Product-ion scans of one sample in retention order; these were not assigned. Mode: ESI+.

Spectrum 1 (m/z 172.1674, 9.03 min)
+++ over 40% | 130.051; 156.089; 107.088
++ 10 to 40% | 108.109

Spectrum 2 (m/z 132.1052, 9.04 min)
+++ over 40% | 132.098
++ 10 to 40% | 132.059

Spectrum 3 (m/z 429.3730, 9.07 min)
+++ over 40% | 165.089
++ 10 to 40% | 205.119; 215.140; 427.278; 242.183; 189.095; 166.090; 219.128; 230.182; 205.199; 144.106; 159.122; 165.049; 127.153; 151.113; 228.217; 401.332; 275.190; 411.396; 109.101; 373.286; 194.126; 320.320
+ up to 10% | 129.058; 229.206; 361.367; 82.107; 206.107

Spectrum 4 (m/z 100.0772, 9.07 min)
+++ over 40% | 100.076
+ up to 10% | 92.162

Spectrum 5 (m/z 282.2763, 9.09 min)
+++ over 40% | 282.274
++ 10 to 40% | 155.140; 280.288; 163.137; 266.212; 279.905; 201.153; 263.231; 234.180; 244.213; 265.740
+ up to 10% | 265.797; 107.046; 178.215

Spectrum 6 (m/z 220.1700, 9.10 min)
+++ over 40% | 203.053; 122.102; 207.105

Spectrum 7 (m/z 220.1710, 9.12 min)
+++ over 40% | 220.168
+ up to 10% | 165.117; 92.975; 179.072; 106.127

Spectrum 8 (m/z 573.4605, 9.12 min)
+++ over 40% | 365.132; 571.442; 337.130; 337.103; 189.127; 557.459; 291.193; 571.381; 109.077
++ 10 to 40% | 277.219; 233.226; 295.103; 261.104; 323.244; 457.358; 279.227; 472.385; 265.230; 338.122; 234.157; 195.143; 293.209; 392.123; 282.282; 374.259; 181.126; 139.110; 366.135

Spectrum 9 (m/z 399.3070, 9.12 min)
+++ over 40% | 399.305
++ 10 to 40% | 83.078; 397.319
+ up to 10% | 337.113; 215.141; 147.121; 384.191; 168.142; 226.084; 397.258; 380.298; 362.232; 383.474; 163.070; 210.070; 278.920

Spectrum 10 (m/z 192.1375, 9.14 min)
+++ over 40% | 192.138
++ 10 to 40% | 122.094; 105.070
+ up to 10% | 123.105; 150.094

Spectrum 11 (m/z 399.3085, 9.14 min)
+++ over 40% | 399.307
++ 10 to 40% | 337.110; 197.156; 340.274
+ up to 10% | 397.396; 397.419; 379.320; 383.231

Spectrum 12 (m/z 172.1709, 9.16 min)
+++ over 40% | 172.170
++ 10 to 40% | 116.104

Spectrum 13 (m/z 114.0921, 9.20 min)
+++ over 40% | 114.093
+ up to 10% | 84.592

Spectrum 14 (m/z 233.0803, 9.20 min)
+++ over 40% | 190.127; 231.136

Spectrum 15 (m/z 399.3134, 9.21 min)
+++ over 40% | 399.310
++ 10 to 40% | 337.091; 397.311; 180.120; 177.151; 267.152; 114.074; 382.318; 200.130; 343.184
+ up to 10% | 88.115; 281.122; 233.060; 397.166; 239.181

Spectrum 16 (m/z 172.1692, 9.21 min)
+++ over 40% | 172.169
++ 10 to 40% | 157.084; 127.102

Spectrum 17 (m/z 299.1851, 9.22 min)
+++ over 40% | 299.188
++ 10 to 40% | 280.240; 282.120; 241.146; 279.198; 241.098; 263.230; 240.036; 279.242; 297.157
+ up to 10% | 228.900

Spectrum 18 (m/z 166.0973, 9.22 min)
+++ over 40% | 124.081; 150.054; 148.060; 125.093

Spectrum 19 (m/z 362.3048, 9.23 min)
+++ over 40% | 362.305
++ 10 to 40% | 163.074; 164.078; 163.046; 360.301
+ up to 10% | 222.147; 221.197; 271.148; 293.195; 164.145; 178.161; 236.162; 347.324; 94.902; 243.092; 163.119; 306.247; 292.230; 355.162; 345.948; 360.271; 220.201; 263.922; 360.216

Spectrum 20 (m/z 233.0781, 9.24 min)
+++ over 40% | 233.076
+ up to 10% | 231.172; 137.097

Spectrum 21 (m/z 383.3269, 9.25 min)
+++ over 40% | 383.328
++ 10 to 40% | 338.349
+ up to 10% | 192.131; 195.107; 100.073; 240.131; 271.240; 121.061; 217.063; 338.312; 381.094; 381.171; 184.102; 187.146; 239.152; 270.194; 381.121; 256.943; 188.834

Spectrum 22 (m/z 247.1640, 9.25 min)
+++ over 40% | 124.088
++ 10 to 40% | 204.035
+ up to 10% | 223.051

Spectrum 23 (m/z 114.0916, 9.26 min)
+++ over 40% | 114.091
++ 10 to 40% | 79.586

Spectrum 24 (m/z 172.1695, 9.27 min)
+++ over 40% | 81.723; 114.055; 154.086
++ 10 to 40% | 92.705

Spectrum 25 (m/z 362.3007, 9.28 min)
+++ over 40% | 362.303; 163.073
++ 10 to 40% | 164.147; 236.165
+ up to 10% | 164.077; 292.221; 306.242; 163.018; 165.151; 346.241; 360.351; 105.027; 303.258; 360.278; 316.956; 289.227; 183.144; 243.028; 252.173; 262.174; 162.972; 183.091; 360.242; 274.215

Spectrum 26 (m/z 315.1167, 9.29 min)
+++ over 40% | 149.061
++ 10 to 40% | 150.064; 148.979; 111.051; 149.025; 313.259; 241.968; 105.035
+ up to 10% | 295.219; 313.189; 299.308

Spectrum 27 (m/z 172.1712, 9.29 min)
+++ over 40% | 172.162; 171.100; 172.207; 172.123

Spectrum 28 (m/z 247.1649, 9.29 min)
+++ over 40% | 124.093
++ 10 to 40% | 80.944; 125.964

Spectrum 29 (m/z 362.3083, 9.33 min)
+++ over 40% | 362.308; 163.077
++ 10 to 40% | 164.080; 165.082; 220.207; 195.092; 218.158; 177.078; 163.042; 105.035; 106.031; 320.755; 191.136
+ up to 10% | 306.237; 167.990; 306.272; 163.926

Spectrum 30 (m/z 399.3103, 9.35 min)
+++ over 40% | 399.306
++ 10 to 40% | 353.326; 255.186; 337.090; 397.268; 169.081; 397.165
+ up to 10% | 131.066; 343.180; 337.750

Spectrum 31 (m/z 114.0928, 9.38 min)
+++ over 40% | 114.092
++ 10 to 40% | 114.032; 113.067
+ up to 10% | 114.289

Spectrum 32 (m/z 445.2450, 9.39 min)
+++ over 40% | 443.342; 443.299; 316.109; 287.042; 96.087
++ 10 to 40% | 327.249; 427.322; 82.992; 389.147; 315.093; 259.032; 228.129; 344.254; 341.126; 333.116; 419.847; 285.134; 147.043; 299.146

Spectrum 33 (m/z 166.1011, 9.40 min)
+++ over 40% | 125.090; 152.996; 123.091; 149.070; 124.076

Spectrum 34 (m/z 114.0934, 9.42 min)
+++ over 40% | 114.094
++ 10 to 40% | 113.072; 114.013

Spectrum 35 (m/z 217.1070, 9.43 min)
+++ over 40% | 217.107
++ 10 to 40% | 101.050
+ up to 10% | 181.148

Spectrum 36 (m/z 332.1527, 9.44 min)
+++ over 40% | 149.060
++ 10 to 40% | 149.002; 151.080
+ up to 10% | 172.048; 209.112; 315.090; 226.206; 243.144; 162.899; 211.141; 88.112; 150.066; 207.116

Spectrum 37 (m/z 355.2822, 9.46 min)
+++ over 40% | 355.284
++ 10 to 40% | 353.296; 353.251
+ up to 10% | 279.236; 195.167; 255.075

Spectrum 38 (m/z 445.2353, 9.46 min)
+++ over 40% | 445.230; 443.319
++ 10 to 40% | 177.031; 164.138; 358.369; 343.157; 259.034; 179.071; 342.962; 358.956
+ up to 10% | 443.248; 399.828; 390.169; 433.213; 231.037; 389.127

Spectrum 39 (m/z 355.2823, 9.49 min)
+++ over 40% | 163.063; 353.049; 297.177; 241.001; 338.331; 353.263
++ 10 to 40% | 336.343

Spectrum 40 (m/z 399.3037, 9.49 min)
+++ over 40% | 337.105; 88.107; 231.088; 345.131; 251.107; 397.351; 296.144; 337.188
++ 10 to 40% | 233.072; 255.118; 261.109; 295.227; 324.990; 397.236; 332.975
+ up to 10% | 261.239

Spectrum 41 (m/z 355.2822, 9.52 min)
+++ over 40% | 355.285
++ 10 to 40% | 98.987
+ up to 10% | 267.043; 160.091; 351.044; 353.198; 353.354; 291.188; 284.195; 353.261; 351.978; 281.148

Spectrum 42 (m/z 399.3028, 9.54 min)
+++ over 40% | 399.304
++ 10 to 40% | 327.155; 338.111; 111.121; 311.001; 279.205
+ up to 10% | 388.825; 300.275; 125.090; 186.132; 397.244; 397.299; 255.199; 337.089

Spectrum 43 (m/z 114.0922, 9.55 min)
+++ over 40% | 114.089
++ 10 to 40% | 114.055; 114.028
+ up to 10% | 113.109; 114.145

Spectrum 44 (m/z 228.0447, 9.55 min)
+++ over 40% | 228.048
++ 10 to 40% | 209.159
+ up to 10% | 99.079; 186.192; 158.193; 224.946

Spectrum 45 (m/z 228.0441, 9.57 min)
+++ over 40% | 228.043
+ up to 10% | 97.098; 144.115; 209.153; 169.120; 191.144; 193.135; 154.827

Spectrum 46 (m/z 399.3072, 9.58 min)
+++ over 40% | 399.312
++ 10 to 40% | 122.079; 397.291; 397.219; 365.236; 237.074; 255.212
+ up to 10% | 397.175; 397.400

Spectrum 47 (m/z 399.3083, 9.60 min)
+++ over 40% | 399.303
++ 10 to 40% | 105.015; 228.153; 164.088; 209.074; 187.019; 111.110; 339.093

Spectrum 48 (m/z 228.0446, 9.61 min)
+++ over 40% | 228.045
++ 10 to 40% | 212.194; 184.164; 201.141
+ up to 10% | 123.084

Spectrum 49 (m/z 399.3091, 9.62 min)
+++ over 40% | 399.308
++ 10 to 40% | 88.113
+ up to 10% | 337.092; 211.140; 190.902; 163.085; 397.056; 338.129

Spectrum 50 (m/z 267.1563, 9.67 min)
+++ over 40% | 267.154
++ 10 to 40% | 248.165; 129.994; 248.226

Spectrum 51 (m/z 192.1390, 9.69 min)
+++ over 40% | 105.072; 122.099; 105.050
++ 10 to 40% | 123.065; 151.941; 174.130; 106.081; 170.947

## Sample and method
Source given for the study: environmental samples
MS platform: maXis
Method: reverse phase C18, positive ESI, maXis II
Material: soil swab near human cadaver
Setting: semi-arid steppe facility
Treatment: cadaver decomposition
Dataset: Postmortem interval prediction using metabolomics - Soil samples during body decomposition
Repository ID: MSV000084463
